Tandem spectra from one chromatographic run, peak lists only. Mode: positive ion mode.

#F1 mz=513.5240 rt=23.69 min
strong (above 15% of base peak)	256.263	257.267	258.270
weak (below 15%)	95.907	106.087	207.141	322.201	345.993	454.520

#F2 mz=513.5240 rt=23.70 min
strong (above 15% of base peak)	256.264	257.266	258.249
weak (below 15%)	495.301	496.371

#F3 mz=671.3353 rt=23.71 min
strong (above 15% of base peak)	369.182	370.186	371.188	559.212	614.271	615.274	671.337
weak (below 15%)	181.026	203.007	245.093	246.099	262.085	283.109	284.113	313.119	314.123	315.126	341.179	353.191	384.198	503.146	557.201	558.209

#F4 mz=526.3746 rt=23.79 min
strong (above 15% of base peak)	184.020	508.439
weak (below 15%)	185.029	185.999	341.331	465.294	469.196	470.192	471.199	506.439	507.471	509.454

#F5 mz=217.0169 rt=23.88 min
strong (above 15% of base peak)	155.095	157.086	173.119	175.070	176.052	199.119
weak (below 15%)	105.118	109.125	111.054	115.045	119.023	121.118	123.101	129.161	131.042	133.067	134.109	135.179	147.091	155.851	158.204	158.991	183.181	189.079	198.198	199.760

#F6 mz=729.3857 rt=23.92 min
strong (above 15% of base peak)	670.412	671.341
weak (below 15%)	389.113	474.257	546.501	547.416	601.469	617.329	631.596	652.460	653.290	669.379	672.070	679.899	710.706	711.549

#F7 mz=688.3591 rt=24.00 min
strong (above 15% of base peak)	627.418	670.642	671.543
weak (below 15%)	256.309	299.260	300.312	311.359	312.186	335.259	384.951	405.474	431.171	432.351	433.297	434.264	458.742	460.436	503.517	509.026	526.295	542.552	546.479	547.482	548.496	570.599	585.406	603.722	614.616	626.557	628.489	629.590	632.382	644.565	645.469	653.474	680.548

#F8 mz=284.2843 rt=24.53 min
strong (above 15% of base peak)	248.212	266.202
weak (below 15%)	97.066	111.070	114.029	123.062	128.040	129.028	135.061	136.062	137.055	138.054	142.066	143.044	149.080	150.147	152.094	156.099	157.070	163.065	164.074	166.115	170.170	171.104	178.095	184.177	185.195	192.164	198.137	199.141	213.147	224.253	227.177	247.238	249.176	267.167

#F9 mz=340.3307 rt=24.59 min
strong (above 15% of base peak)	267.290	280.334	298.324	312.335	322.331	323.390
weak (below 15%)	83.098	95.112	97.076	109.078	121.041	123.108	172.072	181.213	185.884	200.111	209.217	226.147	228.196	238.166	239.224	242.123	247.166	248.299	256.158	266.301	270.263	282.245	284.227	291.338	296.281	299.088	304.351	305.373	308.152	324.723

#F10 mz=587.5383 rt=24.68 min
strong (above 15% of base peak)	282.341	306.316	446.187	446.964	527.420	551.580	569.497	570.527
weak (below 15%)	229.273	265.194	289.281	307.173	321.399	339.349	341.197	351.310	370.295	373.370	395.398	397.339	434.389	441.413	456.454	458.425	487.671	491.740	499.464	501.587	513.372	521.513	525.614	528.440	529.483	530.530	544.456	552.542

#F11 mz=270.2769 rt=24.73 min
strong (above 15% of base peak)	235.182	252.109	253.233
weak (below 15%)	67.042	102.057	109.043	111.050	116.051	122.067	123.101	138.950	160.197	165.027	168.112	171.138	179.044	181.991	183.098	197.147	200.169	205.967	210.115	211.122	212.160	213.100	214.129	217.196	223.154	224.196	225.091	227.119	228.172	229.124	234.244	238.283	242.203

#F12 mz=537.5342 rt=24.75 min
strong (above 15% of base peak)	256.253	282.257	519.432
weak (below 15%)	239.116	255.309	257.086	265.284	271.960	281.234	283.229	309.203	325.283	343.255	405.468	407.358	421.497	447.385	449.417	450.400	463.465	477.442	478.337	479.169	493.453	501.551	504.145	505.419	520.375	521.279

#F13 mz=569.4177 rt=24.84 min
strong (above 15% of base peak)	288.314	509.359	551.431	552.326	569.416
weak (below 15%)	209.087	283.235	284.268	311.245	325.242	339.290	353.230	367.356	409.404	413.190	423.401	429.369	437.440	439.387	453.241	469.381	481.344	495.441	497.300	506.427	508.306	510.440	511.252	512.254	514.369	524.659	525.648	526.346	531.363	533.341	553.547

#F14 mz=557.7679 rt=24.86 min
strong (above 15% of base peak)	411.364	417.048	483.212	497.195	499.303	501.195	539.337	540.388
weak (below 15%)	195.122	236.061	294.331	299.283	311.270	313.195	351.353	369.310	371.275	383.340	409.360	413.333	418.095	425.366	427.357	446.483	469.438	471.438	473.131	484.379	498.358	512.377	522.485	523.572	525.632	529.586	541.459	549.135

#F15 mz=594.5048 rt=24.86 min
strong (above 15% of base peak)	263.237	280.263	282.279	313.236	344.192	346.208
weak (below 15%)	95.085	97.101	109.101	114.091	121.101	123.117	128.107	135.117	137.132	142.122	149.132	156.138	163.148	165.164	170.154	179.180	184.169	198.185	234.083	245.226	246.084	247.241	248.098	250.166	257.173	264.181	265.252	299.220	340.004	362.203

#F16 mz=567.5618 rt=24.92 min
strong (above 15% of base peak)	282.338	283.276	284.352	435.358	493.435	495.482	507.496	531.275	549.379
weak (below 15%)	259.158	279.242	286.336	295.216	311.259	321.245	367.235	379.212	393.429	395.368	423.369	426.416	437.278	449.442	451.295	453.039	479.386	481.987	483.233	506.329	509.426	511.270	521.413	522.421	523.332	537.378	550.324

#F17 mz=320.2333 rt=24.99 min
strong (above 15% of base peak)	301.364	302.221	303.256
weak (below 15%)	94.971	109.144	110.067	123.101	135.040	149.101	149.989	159.076	163.060	166.167	176.068	193.159	201.074	204.193	207.192	208.072	222.963	232.258	234.101	239.085	243.254	247.287	250.188	254.009	260.312	262.170	264.216	274.214	277.296	282.231	284.354	287.107	311.270

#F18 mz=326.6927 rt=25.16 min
strong (above 15% of base peak)	250.895	266.223	267.239	268.286	281.317	282.338	298.289	308.294	309.293
weak (below 15%)	97.076	109.057	111.063	133.081	173.210	175.000	177.070	183.188	212.171	213.109	215.187	221.201	229.166	243.190	252.161	253.237	254.150	255.187	269.216	270.187	271.223	280.209	283.211	285.306	290.338	291.262	310.314

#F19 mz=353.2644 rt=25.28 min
strong (above 15% of base peak)	109.090	123.016	137.051	151.059	165.055	193.181	293.288	317.305	335.301	353.260
weak (below 15%)	95.099	97.118	111.117	125.090	127.120	139.130	179.117	191.179	207.171	209.167	211.181	219.148	225.107	233.176	237.146	239.215	247.262	265.177	275.231	279.244	291.315	295.060	297.176	307.198	309.252	336.252

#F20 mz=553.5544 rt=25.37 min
strong (above 15% of base peak)	270.306	271.315	272.297	282.308	283.305	284.310
weak (below 15%)	247.291	248.219	266.272	267.330	493.538	535.451	536.524

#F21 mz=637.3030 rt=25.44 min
strong (above 15% of base peak)	525.179	581.242	637.304
weak (below 15%)	337.023	356.202	393.086	469.114

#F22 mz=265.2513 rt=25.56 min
strong (above 15% of base peak)	247.228	248.213
weak (below 15%)	71.060	81.065	83.065	85.059	95.025	96.033	97.072	99.056	109.036	111.038	121.030	123.048	125.042	126.991	135.027	136.025	137.043	139.092	141.043	149.081	150.058	151.072	152.123	153.127	155.194	163.105	164.122	165.089	166.145	167.096	177.111	178.118	191.155	265.251

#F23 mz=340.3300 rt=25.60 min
strong (above 15% of base peak)	266.285	312.277	322.331	323.305
weak (below 15%)	95.050	109.040	135.065	137.127	150.077	157.960	169.039	171.975	186.030	199.988	209.092	213.952	226.142	228.092	239.179	240.125	242.177	253.206	256.190	265.212	267.287	270.183	280.131	282.241	283.258	284.276	294.331	297.197	298.213	305.268	309.314	325.055

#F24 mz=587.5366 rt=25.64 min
strong (above 15% of base peak)	531.332	532.380	569.390	570.456
weak (below 15%)	281.138	282.324	306.371	332.171	334.214	370.245	399.389	427.394	441.387	446.160	446.945	452.346	452.975	455.413	467.195	488.714	489.410	499.506	500.473	502.422	503.170	511.917	513.387	525.251	527.210	528.488	529.489	530.482	541.699	543.816	552.498	554.609

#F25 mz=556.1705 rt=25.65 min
strong (above 15% of base peak)	313.217	415.470	513.391	537.457	538.533	539.551
weak (below 15%)	223.214	272.120	283.304	297.193	327.273	370.326	371.257	372.241	373.273	407.167	410.399	414.659	423.426	435.310	467.519	469.362	470.947	477.692	480.329	481.505	494.964	495.673	496.300	498.504	501.305	512.668	520.262	521.232	522.419	547.995

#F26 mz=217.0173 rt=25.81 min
strong (above 15% of base peak)	119.005	129.060	154.968	157.002	173.105	175.069	176.062	199.124
weak (below 15%)	111.075	114.114	115.062	121.065	125.147	133.058	135.157	145.029	147.115	149.026	159.134	161.002	174.020	183.219	187.125	189.146	194.112	198.192	200.179

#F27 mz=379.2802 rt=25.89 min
strong (above 15% of base peak)	319.260	320.261	361.343	362.332
weak (below 15%)	109.115	133.129	135.116	137.112	149.065	151.074	153.981	159.037	177.162	203.192	207.136	211.124	221.166	233.227	235.184	251.118	253.150	263.227	267.225	277.188	291.133	306.322	307.256	313.249	321.295	323.232	333.242	335.282	337.357	338.113	343.298	370.811

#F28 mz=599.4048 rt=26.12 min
strong (above 15% of base peak)	219.174	220.178	221.181
weak (below 15%)	110.929	112.127	114.887	128.951	205.105	238.884	277.162	278.290	377.804	400.005	424.160	430.152	487.560	541.212	584.196	595.899

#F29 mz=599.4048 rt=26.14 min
strong (above 15% of base peak)	219.139	220.139	221.146	582.367
weak (below 15%)	203.065	204.164	205.127	295.094	318.103	405.441	523.543	525.430	526.434	539.439	541.482	543.403	564.383	579.754	581.308	591.004

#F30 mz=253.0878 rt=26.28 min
strong (above 15% of base peak)	193.047	195.094	196.181	211.091	217.196	235.160	236.176
weak (below 15%)	81.110	83.106	95.084	121.046	123.069	125.023	127.964	129.099	133.106	134.941	137.109	138.118	151.070	153.064	165.134	169.116	175.078	177.104	179.130	181.104	183.184	189.210	190.224	197.227	207.129	208.112	210.136	218.154	225.258

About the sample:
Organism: Homo sapiens
MS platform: LTQ Orbitrap Velos
Time: 7 hours
Method: lipidomics, positive mode
Material: Calu-3 2B4 cells
Treatment: icMERS-CoV infection
Data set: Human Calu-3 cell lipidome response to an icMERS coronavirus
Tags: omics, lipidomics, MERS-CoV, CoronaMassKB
